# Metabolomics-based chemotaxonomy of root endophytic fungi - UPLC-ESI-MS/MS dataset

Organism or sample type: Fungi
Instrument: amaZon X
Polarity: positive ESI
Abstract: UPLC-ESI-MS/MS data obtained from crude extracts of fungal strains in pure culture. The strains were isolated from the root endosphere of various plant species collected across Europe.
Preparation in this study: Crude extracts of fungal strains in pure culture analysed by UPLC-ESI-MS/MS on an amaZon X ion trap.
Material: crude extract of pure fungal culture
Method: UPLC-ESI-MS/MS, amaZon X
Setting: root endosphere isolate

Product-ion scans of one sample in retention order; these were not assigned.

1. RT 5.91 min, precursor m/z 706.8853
strong (>30%): 398.3466 560.3653 561.3406
medium (5-30%): 399.2431
weak (<5%): 380.2401 562.3192

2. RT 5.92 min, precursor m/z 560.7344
strong (>30%): 398.3121
medium (5-30%): 253.0729 365.9906 380.3203 399.2674 440.2406
weak (<5%): 175.0842 180.9283 219.0231 324.0845 366.2578 382.2430 399.4431

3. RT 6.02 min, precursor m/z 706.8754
strong (>30%): 398.3296 560.3682 561.3142
medium (5-30%): 380.3222 399.3438 562.3724
weak (<5%): 704.4109

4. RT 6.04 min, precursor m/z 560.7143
strong (>30%): 398.3260 399.3271
medium (5-30%): 380.3118 400.3260 543.1777
weak (<5%): 366.2473 367.3100 381.3137 517.0898 541.1930 541.9742 542.3226 556.0865

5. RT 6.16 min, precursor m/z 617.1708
strong (>30%): 547.0796 575.0328
medium (5-30%): 301.0485 548.0886 576.0098 599.0245
weak (<5%): 300.0693 573.0613 588.9765 598.1151 600.0347 601.1436

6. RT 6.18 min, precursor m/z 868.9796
strong (>30%): 398.3013 706.4137 707.4349 722.4280 723.4074
medium (5-30%): 399.3308 560.2811 613.0350 615.1125 708.4702 724.3940
weak (<5%): 380.3058 548.0671 561.3635 614.0167 659.1793 806.1729 822.5973 823.1619 823.9686 832.9594 847.9804 849.1834 850.1604 850.9161

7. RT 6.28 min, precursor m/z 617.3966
strong (>30%): 547.0564 575.0574 576.0118
medium (5-30%): 548.0698 549.0912
weak (<5%): 556.9427 576.9929

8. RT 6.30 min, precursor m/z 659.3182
strong (>30%): 341.1157
medium (5-30%): 322.9718 342.1155 501.0220 595.0484 598.1122 598.9810 613.0832 613.9584 614.9750 616.9533 640.3252 640.9787 641.4837 642.0507 642.9900
weak (<5%): 226.9909 244.8344 324.0050 327.0794 339.0048 339.9919 342.2798 343.0098 393.6817 432.9905 544.2302 558.1711 568.9910 574.1157 579.0219 618.0731 622.4913 624.0303 629.0852 640.0534

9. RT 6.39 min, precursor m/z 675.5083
strong (>30%): 615.0089 631.0541 633.3151 656.9571 658.0211 659.2654
medium (5-30%): 312.9991 322.9503 340.9272 351.2072 356.0118 356.9512 463.1722 530.3153 553.9289 557.0842 570.2311 571.1935 587.1752 596.0980 605.3041 610.7290 613.1169 615.2973 616.0459 619.3383 629.0403 630.0905 631.3112 631.9567 640.0588 641.2452 643.1789 655.9926 657.1469 658.9647

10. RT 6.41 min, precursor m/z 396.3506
strong (>30%): 253.1012 325.3672 377.1758 380.2474 381.1933
medium (5-30%): 129.1588 130.9629 144.0611 145.0218 148.0605 157.0119 159.1034 162.0970 169.0182 185.0678 189.0217 196.1152 201.1779 232.2480 238.0277 244.2717 248.2090 269.1356 278.1468 293.2099 295.0675 310.2638 313.0532 326.2509 337.2500 349.9634 363.2262 366.2118 368.1427 372.7091 378.0406

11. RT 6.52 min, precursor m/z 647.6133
strong (>30%): 603.2770 604.2990 629.2845 630.3017
medium (5-30%): 500.2995 557.3343 558.3402 575.3299 585.2776 586.2647 601.3760 605.2917 611.2860 619.3397 631.3055
weak (<5%): 387.2270 415.1747 462.1974 472.3272 490.2880 506.2793 516.2903 528.3030 534.2839 541.3516 576.3003 577.2676 583.3061 602.3290 612.2999 620.2850

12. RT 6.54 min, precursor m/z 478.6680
strong (>30%): 380.2871 398.3080
medium (5-30%): 381.3288 399.3010
weak (<5%): 382.3455

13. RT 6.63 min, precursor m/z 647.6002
strong (>30%): 603.3046 604.2557 629.2900
medium (5-30%): 500.3224 506.3091 557.3381 558.3388 575.3217 585.2891 586.2657 601.3597 602.3978 605.3177 611.3068 619.3358 620.3204 630.2677
weak (<5%): 462.2945 490.3211 501.3387 534.2367 541.2749 559.2737 576.2784 583.2376 612.3750 631.3308 643.2922

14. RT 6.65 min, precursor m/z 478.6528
strong (>30%): 380.2558 398.2820
medium (5-30%): 381.2670 382.3109 399.3037 436.9819 441.2069 459.1556
weak (<5%): 207.1783 217.2288 229.2723 237.2411 284.0842 298.0533 347.8344 360.0843 379.2066 388.3972 400.2104 422.2093 423.0530 428.1781 433.1151 434.1159 435.0974 438.7410 442.4282 445.9908 449.4828 460.1938 461.1781 462.0596 463.1474

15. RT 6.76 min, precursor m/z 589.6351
strong (>30%): 322.1090 393.2080
medium (5-30%): 181.0775 209.1079 268.0836 294.0604 323.1403 381.2266 392.6825 394.1389 476.2781
weak (<5%): 210.0608 293.0461 295.1269 322.7622 380.7041 382.2112 392.3727 547.0803 571.2661 571.9896 573.0789

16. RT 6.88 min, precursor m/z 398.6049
strong (>30%): 145.1115 157.1022 168.9384 211.1382 253.1916 261.1470 327.2998 380.1347 383.2782
medium (5-30%): 127.0527 128.0788 131.1160 141.0203 142.1827 142.9352 156.1157 158.0534 159.1210 160.0838 171.0867 173.1467 182.9593 184.9595 198.1152 210.0213 213.2406 225.2600 271.1155 312.2717 313.1780 326.2717 339.1783 355.3967 368.0998 380.7096 384.3965

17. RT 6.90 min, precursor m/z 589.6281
strong (>30%): 209.0937 322.1439 393.1892
medium (5-30%): 181.1122 268.1201 293.9826 323.1512 381.2104 392.7265 394.1579 476.2214 530.0652 531.0378 571.1881 573.1082
weak (<5%): 182.0294 268.9911 270.0844 341.1704 352.9908 365.1210 382.2850 405.1845 407.1466 491.8971 502.9778 515.6188 518.2726 545.0160 546.1373 546.9840 557.9913 559.9849 560.9650 561.2864 570.8098

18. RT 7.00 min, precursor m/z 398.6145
strong (>30%): 157.0584 197.1674 253.1337 327.2657 368.1541 382.2558 396.3285
medium (5-30%): 117.0613 126.1509 128.0095 129.0384 131.0542 142.0891 145.0499 147.1609 155.1002 159.0684 169.0872 171.0714 175.0157 183.1789 211.0847 221.1781 223.2427 225.0716 246.0218 328.3708 339.1859 343.1780 353.4141 369.1316 380.3517 381.2468 381.4698 383.2400 390.9281

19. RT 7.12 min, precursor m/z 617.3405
strong (>30%): 547.0716 575.0403 575.9924
medium (5-30%): 548.0764 556.0139 598.0782 599.0762
weak (<5%): 300.0816 322.2072 421.2084 549.1257 557.0879 558.0465 559.0309 573.0940 574.1416 576.9945 589.0555 589.2954 599.9958 600.9610

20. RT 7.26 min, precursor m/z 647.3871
strong (>30%): 557.2968 603.2534 604.3362 629.2756 630.2805
medium (5-30%): 558.2833 572.1332 575.2579 583.2875 585.2368 585.9658 601.2984 602.2455 605.3623 611.0172 618.3798 619.3650 620.3212 627.9882 631.2529 645.2620
weak (<5%): 314.1348 334.0871 387.1623 505.2238 506.2668 574.0436 587.0601 599.2463 604.9794 606.0178 611.2393 611.6233 614.0815 616.0664 617.3835

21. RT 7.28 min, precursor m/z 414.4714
strong (>30%): 150.1276 204.1503 382.2935 396.2987
medium (5-30%): 151.1565 191.1712 205.1497 253.1733 383.2612 397.2766 398.3493 412.3495
weak (<5%): 131.0329 148.0911 149.1232 157.1274 159.1779 164.0475 176.1629 178.1201 190.1006 197.0671 211.1428 227.0641 271.1660 272.2197 326.1812 327.3085 340.1395 341.2381 354.1872 366.0697 368.3000 372.0346 384.3457 395.2745

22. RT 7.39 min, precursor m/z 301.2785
strong (>30%): 272.0005 273.0030
medium (5-30%): 241.0342 242.0040 243.0079 243.9885 245.0821
weak (<5%): 213.0397 258.0255 258.9290 283.0152 283.2250

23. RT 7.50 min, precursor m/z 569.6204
strong (>30%): 509.2820
medium (5-30%): 353.1549 510.2625 511.3547
weak (<5%): 354.1723

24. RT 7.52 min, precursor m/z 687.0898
strong (>30%): 354.9921
medium (5-30%): 306.0848 356.0325 367.3045 411.0163 443.7437 467.0418 490.9602 505.0846 507.9974 509.3819 563.0838 569.2423 597.2362 600.1393 609.1805 616.2728 622.1726 623.1425 624.1409 625.0698 626.1776 631.9910 640.3956 641.0781 643.2663 645.0852 649.9987 653.0438 658.0581 666.9443 668.1263 668.8867 669.2872 670.2182 671.1402

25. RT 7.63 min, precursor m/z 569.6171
strong (>30%): 509.3065 510.2840
medium (5-30%): 353.1550 354.2311 511.2165
weak (<5%): 491.2376 550.0002

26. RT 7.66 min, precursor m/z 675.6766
strong (>30%): 631.3026 632.2775 657.3256
medium (5-30%): 585.3406 586.3312 603.2906 613.2814 629.3970 630.3851 633.3442 639.3253 647.3428 648.3907 658.2953 659.2612
weak (<5%): 415.3400 416.2148 443.2690 528.3583 529.3749 534.3762 587.3309 604.3540 611.2915 614.2963 615.4492 640.3534

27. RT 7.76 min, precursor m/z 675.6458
strong (>30%): 631.2770 632.3091 657.3313
medium (5-30%): 528.3397 585.3041 586.3825 587.4281 603.3367 613.3539 629.3302 630.3711 633.2657 639.2480 647.3776 658.2664 659.3671
weak (<5%): 415.2084 500.2477 534.4008 544.3281 562.2690 604.2771 611.2173 614.2794 640.2511 648.2449

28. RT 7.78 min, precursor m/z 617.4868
strong (>30%): 322.1381 393.0931 421.2039 575.0215
medium (5-30%): 209.0759 293.9062 296.1045 323.0664 324.0477 365.1159 375.0686 394.1778 409.2451 420.7969 422.2697 504.1865 547.0829 547.9725 576.0258 598.0653 599.0428
weak (<5%): 210.2183 253.9906 294.2926 300.9722 337.1789 358.2717 393.8806 410.2633 548.2192 549.0416 574.0178 589.2997 599.4554 600.3220 601.1862

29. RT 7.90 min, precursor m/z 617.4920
strong (>30%): 322.1318 393.2016 421.2265 574.9973 588.1437 599.1697
medium (5-30%): 181.1384 209.0685 294.1669 296.1524 323.1919 394.1781 409.2006 422.0327 422.2867 534.3068 546.9904 548.0989 555.0493 557.1371 558.0820 559.0328 575.9678 583.0264 585.0836 587.1394 589.1524 598.0457 600.2480 601.0361
weak (<5%): 210.0946 324.1600 431.1574 571.1608 581.2328 599.8954

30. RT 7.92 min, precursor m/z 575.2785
strong (>30%): 505.0155 515.0277 516.0049 517.0184 517.9760 529.0115 545.0127 547.0532 557.0456 557.9797 560.0114
medium (5-30%): 485.0285 486.9980 489.0111 490.0127 495.0550 499.0097 500.0049 501.0617 503.0885 503.9993 510.1140 512.0335 513.0406 514.1545 527.1345 530.0599 531.9767 532.9535 534.0304 539.0787 542.0336 546.0703 548.0231 555.9734 559.0259

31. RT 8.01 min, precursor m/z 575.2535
strong (>30%): 515.0343 528.9624 530.0688 533.1462 545.0144 547.0779 557.0617 558.9642
medium (5-30%): 177.0108 308.2095 322.9957 364.7406 445.9907 467.1912 484.9908 489.0674 493.0866 500.0584 502.0257 502.8035 511.0974 513.8888 516.1865 516.9420 531.0410 531.9647 533.9850 535.4562 540.0428 548.1138 555.9896 556.2551 558.2891 559.2690 559.9597 561.0787

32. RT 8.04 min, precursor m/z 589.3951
strong (>30%): 322.1019 323.0184 393.2070 519.0309 527.0944 531.0160 549.0075 570.1798 571.0283 571.9728 573.0453
medium (5-30%): 181.1980 197.0526 209.0875 268.0684 287.1860 325.1537 381.2335 392.9528 445.0219 503.1005 510.0523 517.1344 520.0632 528.0658 529.0419 530.0433 546.0688 546.9952 547.1545 548.0835 552.2473 557.9994 561.0975 572.2091 573.2079

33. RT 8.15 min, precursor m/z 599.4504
strong (>30%): 529.0710 556.0444 557.0236 558.0159
medium (5-30%): 530.0448 555.1159 559.0558
weak (<5%): 531.0647

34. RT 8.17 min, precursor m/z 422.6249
strong (>30%): 257.0176
medium (5-30%): 229.0246 230.0512 247.0527 251.0849 258.0011 295.1140 376.1297
weak (<5%): 120.1331 195.0122 214.0461 259.0483 296.1805 351.0790 369.1414 403.1636 404.1919

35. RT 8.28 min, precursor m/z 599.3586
strong (>30%): 510.2903 529.0345 541.0541 556.0622 557.0334 558.0255 581.0096
medium (5-30%): 353.1478 372.0220 401.0600 404.9651 447.0843 449.1311 505.7578 509.2960 511.2479 529.9934 531.0164 534.4594 534.9569 536.0657 539.0583 542.0260 552.9996 554.1731 555.0546 555.3199 558.9938 559.1045 569.0872 570.1376 571.1005 582.0038 583.0269 583.3653 589.9602

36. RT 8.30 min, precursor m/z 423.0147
strong (>30%): 229.0579 251.0806 257.0239 258.0859 403.2031 405.2753
medium (5-30%): 195.0863 196.0530 208.9674 211.1747 224.9290 229.9978 249.0448 252.1299 259.0577 270.0682 286.1711 293.0207 300.1469 302.9293 322.0901 323.2101 325.2496 334.1015 339.1345 342.0892 361.2090 367.2407 377.1073 380.0217 382.8654 387.1801 392.9733 394.7724 404.2594 406.2428

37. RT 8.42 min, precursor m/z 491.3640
strong (>30%): 444.0657 447.0154 448.0220 462.0168 473.0127 475.9950
medium (5-30%): 349.0891 363.0843 414.0538 415.0477 416.0160 429.0341 430.0514 432.0399 433.0496 445.0860 446.0212 449.1142 458.0073 459.0125 461.0670 463.0062 464.0569 474.0311 474.2769 475.0997 476.9968 478.0432
weak (<5%): 334.0813 416.9828 419.0721 442.0600 455.0302 465.1115 472.2622 483.2094

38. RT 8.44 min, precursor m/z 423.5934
strong (>30%): 223.0668 251.0561 257.0303 295.1379 365.3311 369.1028 405.1370 406.1703 407.0803
medium (5-30%): 157.1156 184.1714 195.0309 207.1019 225.2111 229.0419 258.0510 265.0412 277.0541 283.0472 303.1579 331.1940 337.0684 339.0332 345.0866 351.1763 370.1255 376.0891 378.2208 394.0697 395.0014 397.2102 403.9349 404.2171 405.3537 407.2977 415.2006

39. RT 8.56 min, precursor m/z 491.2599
strong (>30%): 445.0178 447.0365 448.0433 462.0153 472.9992 476.0147
medium (5-30%): 291.0844 336.2020 363.0852 373.0597 392.2504 408.0244 414.1352 414.9831 416.9348 425.9915 429.0393 430.0508 432.0403 433.1165 436.8670 443.9299 444.1606 446.0134 451.4596 454.0366 455.1319 458.0132 460.9865 463.0242 472.1157 473.4122 473.8130 474.0752 475.2119 476.9446

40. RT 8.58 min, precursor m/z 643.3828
strong (>30%): 573.1099 581.1194 586.8921 599.2578 609.9785 614.0377 614.3906 617.4090 624.0448 624.9223 625.2206
medium (5-30%): 270.1468 288.0532 322.9954 323.8051 324.9864 340.9843 359.9344 373.7745 432.1913 441.1469 472.1157 486.0533 497.0531 570.9446 579.2546 585.9933 589.9746 593.2108 597.9866 600.3362 608.1755 608.4978 615.9113 625.8601 626.2986
